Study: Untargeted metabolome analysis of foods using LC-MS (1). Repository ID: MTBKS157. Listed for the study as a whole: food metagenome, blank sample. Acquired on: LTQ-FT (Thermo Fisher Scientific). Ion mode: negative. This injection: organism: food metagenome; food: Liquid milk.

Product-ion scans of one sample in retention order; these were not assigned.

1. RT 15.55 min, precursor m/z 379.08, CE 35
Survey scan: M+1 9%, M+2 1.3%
m/z:
161.038 178.929 161.964 179.988 262.728 341.043 341.992 143.015 162.979 280.957 263.777 281.866 113.015 180.991 342.958
norm. int.:
999 416 175 58 49 48 45 40 30 30 26 18 18 18 14

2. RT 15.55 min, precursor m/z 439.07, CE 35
m/z:
379.134 160.976 421.172 178.978 392.135 393.210 395.193 259.119 332.936 319.253 340.970 276.940 367.066 241.088 271.254 262.896 301.311 397.696
norm. int.:
999 748 559 509 260 166 165 133 131 105 103 93 88 81 81 74 52 43

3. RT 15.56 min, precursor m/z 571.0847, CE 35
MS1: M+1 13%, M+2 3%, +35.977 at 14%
m/z:
229.026 511.079 408.987 191.049 450.976 275.020 493.130 391.168 330.820 522.990 340.911 539.019 553.318
norm. int.:
999 336 270 231 105 61 59 52 19 12 12 12 11

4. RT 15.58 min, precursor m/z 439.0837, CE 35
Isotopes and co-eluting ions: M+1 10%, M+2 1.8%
m/z:
160.926 421.186 379.213 178.993 395.161 319.112 392.655 341.065 333.149 276.898 401.259 334.997 230.989 273.199 393.270 389.715 403.381 391.350 381.234 385.033
norm. int.:
999 455 287 224 121 78 70 61 57 39 38 29 27 27 22 20 16 14 13 13

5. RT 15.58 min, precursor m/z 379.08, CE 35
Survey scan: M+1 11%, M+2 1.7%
m/z:
160.937 179.021 161.935 341.031 263.064 280.756 180.000 143.004 341.984 162.990 112.960 181.078 263.886 144.189
norm. int.:
999 377 176 54 51 51 49 41 37 32 31 28 21 14

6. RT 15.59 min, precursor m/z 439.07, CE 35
m/z:
161.025 421.177 379.042 393.166 179.049 306.982 394.843 277.223 390.206 377.296 319.003 142.997 258.888 323.081 341.217
norm. int.:
999 558 417 268 257 63 47 45 32 29 27 25 21 18 16

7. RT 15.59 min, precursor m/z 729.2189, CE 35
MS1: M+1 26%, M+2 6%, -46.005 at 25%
m/z:
389.011
norm. int.:
999

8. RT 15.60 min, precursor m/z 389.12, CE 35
m/z:
342.926 160.993 163.028 162.053 371.123 282.879 264.860 340.829 180.907 178.916 285.065 309.158 188.227 226.741 328.074
norm. int.:
999 319 206 89 62 54 47 46 28 26 21 18 16 15 11

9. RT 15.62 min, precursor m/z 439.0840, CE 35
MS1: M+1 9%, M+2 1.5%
m/z:
160.997 421.163 379.094 178.922 277.258 393.015 395.147 333.009 142.866 280.756 261.869 390.231 341.348 319.140 223.253 167.815
norm. int.:
999 890 836 716 404 180 170 145 115 110 69 60 58 49 41 31

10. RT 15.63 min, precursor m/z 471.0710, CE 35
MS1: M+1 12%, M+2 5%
m/z:
424.936 364.956 387.135 305.095 244.753 364.246 346.698 161.021 341.098 262.982 142.904 362.430
norm. int.:
999 231 158 115 111 43 42 41 27 20 12 12

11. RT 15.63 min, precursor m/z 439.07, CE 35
m/z:
161.099 421.275 179.047 378.979 392.963 273.125 395.162 360.915 403.417 355.290 349.239 262.918 392.184 395.853 276.790 341.159 143.121 258.885
norm. int.:
999 680 493 388 380 126 111 101 70 67 61 59 56 46 39 29 28 11

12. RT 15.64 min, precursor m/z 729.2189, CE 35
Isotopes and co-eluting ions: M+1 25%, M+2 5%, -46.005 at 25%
m/z:
638.937 632.725 687.662 695.232 689.249 388.860 671.185 387.447
norm. int.:
999 983 777 732 728 645 383 352

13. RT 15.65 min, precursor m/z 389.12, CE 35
m/z:
343.057 162.948 160.927 342.228 162.101 341.099 179.924 178.967 142.859 181.106 328.286 283.081 284.939 370.933 134.939 359.317
norm. int.:
999 289 288 101 98 84 50 36 36 35 22 20 18 15 12 11

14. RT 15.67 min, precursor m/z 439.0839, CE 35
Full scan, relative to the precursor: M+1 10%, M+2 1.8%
m/z:
161.033 379.143 421.235 179.012 392.966 277.074 340.199 341.206 395.212 332.999 262.704 273.000 302.142 319.189 405.230 335.024
norm. int.:
999 751 740 391 284 185 175 157 151 130 99 99 72 60 27 17

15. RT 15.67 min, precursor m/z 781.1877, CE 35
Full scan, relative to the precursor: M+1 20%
m/z:
707.246 623.870 683.641 439.048
norm. int.:
999 672 343 86

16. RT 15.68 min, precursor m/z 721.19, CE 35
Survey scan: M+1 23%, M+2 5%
m/z:
361.327 379.119 376.744 661.476 600.865 643.046
norm. int.:
999 329 232 213 175 162

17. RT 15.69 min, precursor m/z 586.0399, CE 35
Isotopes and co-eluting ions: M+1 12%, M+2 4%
m/z:
526.116 303.994 396.136 482.069 199.942 378.170 436.206 466.060 568.130 317.913 288.125 496.069 394.248 285.851 257.943 214.038 315.970 423.951 333.923 539.076 246.109 240.157 308.033 406.101 342.227 480.331 527.076 262.050
norm. int.:
999 695 610 310 301 240 200 184 184 117 91 61 51 41 32 30 29 24 23 18 17 15 14 13 13 13 12 12

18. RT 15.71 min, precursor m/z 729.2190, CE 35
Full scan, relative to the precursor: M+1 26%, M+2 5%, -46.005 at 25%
m/z:
669.795 387.028 656.156 610.046 709.885
norm. int.:
999 578 176 173 92

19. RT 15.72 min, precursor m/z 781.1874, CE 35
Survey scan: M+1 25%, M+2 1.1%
m/z:
538.332 707.447 499.189 600.775 763.352 744.811
norm. int.:
999 847 420 243 168 122

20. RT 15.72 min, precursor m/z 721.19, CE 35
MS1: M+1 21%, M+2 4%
m/z:
379.218 492.543 600.961 528.253 576.118 334.990 674.399 540.149 300.708
norm. int.:
999 602 361 295 281 176 164 153 108

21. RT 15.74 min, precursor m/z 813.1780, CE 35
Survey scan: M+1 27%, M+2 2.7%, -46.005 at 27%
m/z:
642.452 753.018 769.200 615.064 411.084 633.009 470.061
norm. int.:
999 491 269 147 130 115 70

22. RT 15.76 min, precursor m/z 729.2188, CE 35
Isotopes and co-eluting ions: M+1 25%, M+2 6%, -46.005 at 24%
m/z:
632.328 385.052 445.088 508.004 670.281
norm. int.:
999 352 174 155 101

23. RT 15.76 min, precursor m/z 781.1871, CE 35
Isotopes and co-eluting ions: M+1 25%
m/z:
707.316 505.201 499.088 625.164 462.733 680.244
norm. int.:
999 581 524 364 231 189

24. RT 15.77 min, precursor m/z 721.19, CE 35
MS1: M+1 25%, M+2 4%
m/z:
379.077 378.147 650.025 600.932 661.095 674.786 643.125
norm. int.:
999 895 379 261 202 197 93

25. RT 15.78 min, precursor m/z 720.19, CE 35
m/z:
660.083 676.132 622.034
norm. int.:
999 866 415

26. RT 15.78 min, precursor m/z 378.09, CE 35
m/z:
160.948 178.966 162.026 180.034 341.076 263.048 142.942 144.132 131.013 342.171 322.942 332.009 324.032 263.985
norm. int.:
999 436 244 104 84 57 45 18 16 15 13 11 10 10

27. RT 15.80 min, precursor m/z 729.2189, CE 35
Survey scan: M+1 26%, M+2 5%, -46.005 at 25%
m/z:
632.469 610.066 385.215 386.954 624.096 670.200 305.780 709.455
norm. int.:
999 695 576 502 347 321 302 181

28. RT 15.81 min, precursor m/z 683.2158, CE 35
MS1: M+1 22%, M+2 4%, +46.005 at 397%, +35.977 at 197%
m/z:
341.054 502.858 462.866 323.300 665.164 605.006 563.226 623.147 488.368 178.843 485.264 541.147
norm. int.:
999 144 137 99 96 83 81 71 70 29 27 27

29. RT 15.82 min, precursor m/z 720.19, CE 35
m/z:
378.072 504.737 377.122 673.639 630.210
norm. int.:
999 815 440 237 196

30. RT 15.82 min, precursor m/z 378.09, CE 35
m/z:
161.038 178.931 162.015 180.040 340.909 262.761 142.972 112.985 342.167 143.947 263.707 124.986 280.964 281.966 115.007
norm. int.:
999 329 287 106 69 63 52 45 44 18 18 16 15 15 13

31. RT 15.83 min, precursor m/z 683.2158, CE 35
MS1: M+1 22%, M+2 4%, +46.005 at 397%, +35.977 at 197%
m/z:
586.103 342.010 549.802 640.574 503.976
norm. int.:
999 514 353 207 175

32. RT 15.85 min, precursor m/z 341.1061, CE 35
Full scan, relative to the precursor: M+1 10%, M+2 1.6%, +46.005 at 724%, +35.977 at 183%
m/z:
161.035 178.911 100.951 323.191 237.176 294.930 256.150 190.967 250.951 112.889 280.952 130.890
norm. int.:
999 215 56 38 30 30 24 20 17 13 10 10

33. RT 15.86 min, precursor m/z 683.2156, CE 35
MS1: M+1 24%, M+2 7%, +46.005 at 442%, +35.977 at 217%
m/z:
340.806 622.700 645.079 468.248 489.382 665.268 604.388 300.118 515.044 604.989 538.815 503.234 676.407 585.029 623.352
norm. int.:
999 223 86 75 66 65 55 52 44 42 36 32 32 27 18

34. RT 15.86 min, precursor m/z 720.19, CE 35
m/z:
314.256 463.433 377.140 378.020 465.387 611.670
norm. int.:
999 778 612 323 215 174

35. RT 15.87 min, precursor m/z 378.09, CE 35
m/z:
160.913 178.925 162.044 180.119 341.025 262.715 281.937 263.728 144.033 261.916 143.112 341.891 119.098 190.884 124.880
norm. int.:
999 406 352 162 62 58 57 56 49 42 31 23 21 14 12

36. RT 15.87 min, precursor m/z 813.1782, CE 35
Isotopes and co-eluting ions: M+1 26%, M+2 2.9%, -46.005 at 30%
m/z:
753.291 471.249 716.050 691.960 515.471 641.296
norm. int.:
999 674 464 323 211 105

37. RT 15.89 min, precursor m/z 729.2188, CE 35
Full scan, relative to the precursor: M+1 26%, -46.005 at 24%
m/z:
385.030 386.053 685.630 387.081 325.133
norm. int.:
999 241 185 90 51

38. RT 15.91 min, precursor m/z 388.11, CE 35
m/z:
342.047 161.057 162.050 341.262 142.951 369.873 179.130 323.906 243.290 238.189 315.121
norm. int.:
999 312 307 232 59 54 31 23 19 18 11

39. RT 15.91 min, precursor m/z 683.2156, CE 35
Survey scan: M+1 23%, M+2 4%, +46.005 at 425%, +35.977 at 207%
m/z:
622.862 340.911 604.926 502.747 280.942 274.715
norm. int.:
999 972 877 738 291 271

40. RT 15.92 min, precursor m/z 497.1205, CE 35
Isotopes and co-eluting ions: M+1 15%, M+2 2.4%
m/z:
154.942 461.299 436.998 428.989 245.154 423.148 438.212 405.249 299.036 398.971 350.866 297.221 383.384 172.909
norm. int.:
999 154 120 52 39 34 32 21 21 19 18 13 12 11

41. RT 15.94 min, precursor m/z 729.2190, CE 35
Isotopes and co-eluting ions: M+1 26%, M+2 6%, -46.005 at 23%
m/z:
387.186 385.088 667.834 386.199 445.133 608.282 609.403
norm. int.:
999 625 485 464 337 251 90

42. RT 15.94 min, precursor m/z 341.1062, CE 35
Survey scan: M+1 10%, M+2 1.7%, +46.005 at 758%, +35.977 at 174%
m/z:
160.999 178.946 332.077 175.036 295.320 323.139 304.948 263.025 112.870 125.079 114.964 143.034 238.846 205.158 215.143 131.091
norm. int.:
999 257 172 50 49 45 43 31 23 22 21 16 15 12 12 11

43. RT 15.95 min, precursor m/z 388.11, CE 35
m/z:
342.154 160.973 161.961 180.017 179.054 352.333 298.081 330.238 281.001 130.964 281.964 339.385 143.962 285.334
norm. int.:
999 722 603 129 82 71 59 59 49 40 39 37 35 32

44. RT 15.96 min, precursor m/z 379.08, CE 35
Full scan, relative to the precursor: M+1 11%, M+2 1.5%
m/z:
160.962 179.034 162.078 142.915 340.993 180.000 262.858 163.034 112.912 293.086 342.222 281.161 181.008 263.880
norm. int.:
999 364 207 67 62 44 44 40 22 20 17 15 13 13

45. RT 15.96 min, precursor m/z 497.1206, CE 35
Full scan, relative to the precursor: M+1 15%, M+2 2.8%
m/z:
155.007 363.203 461.120 390.680 454.027 403.095 437.229 393.238 215.008 334.918 385.187 429.157 376.880 339.068 411.115
norm. int.:
999 81 78 42 42 40 34 29 24 15 15 15 14 13 12

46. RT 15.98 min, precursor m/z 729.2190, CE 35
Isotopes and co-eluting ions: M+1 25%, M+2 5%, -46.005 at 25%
m/z:
385.271 386.235 669.070 325.308 668.135 708.150 709.275 666.499 387.020 489.075 595.199 326.389 446.937
norm. int.:
999 933 679 316 311 286 250 159 129 98 92 88 74

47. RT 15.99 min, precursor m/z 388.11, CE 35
m/z:
342.012 162.041 160.841 179.917 340.851 343.749 142.983 370.189 178.903 282.210 260.301
norm. int.:
999 367 362 223 119 75 67 30 29 21 18

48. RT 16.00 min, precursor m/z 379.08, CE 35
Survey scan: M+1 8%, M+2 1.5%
m/z:
160.947 179.010 162.012 162.945 143.035 341.000 262.889 180.101 342.117 143.990 279.868 315.222 283.006 262.068
norm. int.:
999 432 149 73 61 46 46 35 30 24 13 12 11 11

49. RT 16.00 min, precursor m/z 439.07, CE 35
m/z:
421.128 178.841 379.100 160.903 395.156 393.001 277.182 403.195 263.801 333.206 340.997 125.106 376.664 157.122 139.010
norm. int.:
999 993 888 734 496 488 297 270 135 130 127 112 84 66 66

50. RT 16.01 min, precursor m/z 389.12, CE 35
m/z:
343.055 160.970 163.076 341.039 161.986 342.328 178.974 179.990 282.829 324.982 180.855 370.894 256.894 351.255 264.771 305.932 304.783 263.170 359.113
norm. int.:
999 486 337 166 155 146 79 51 42 41 30 26 19 17 17 13 13 12 11

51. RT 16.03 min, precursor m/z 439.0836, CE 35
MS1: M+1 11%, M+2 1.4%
m/z:
161.064 379.222 332.920 392.972 277.103 395.065 179.053 421.347 259.143 263.142 262.117 143.045 335.389 283.248
norm. int.:
999 748 501 328 282 256 160 119 105 79 64 64 60 51
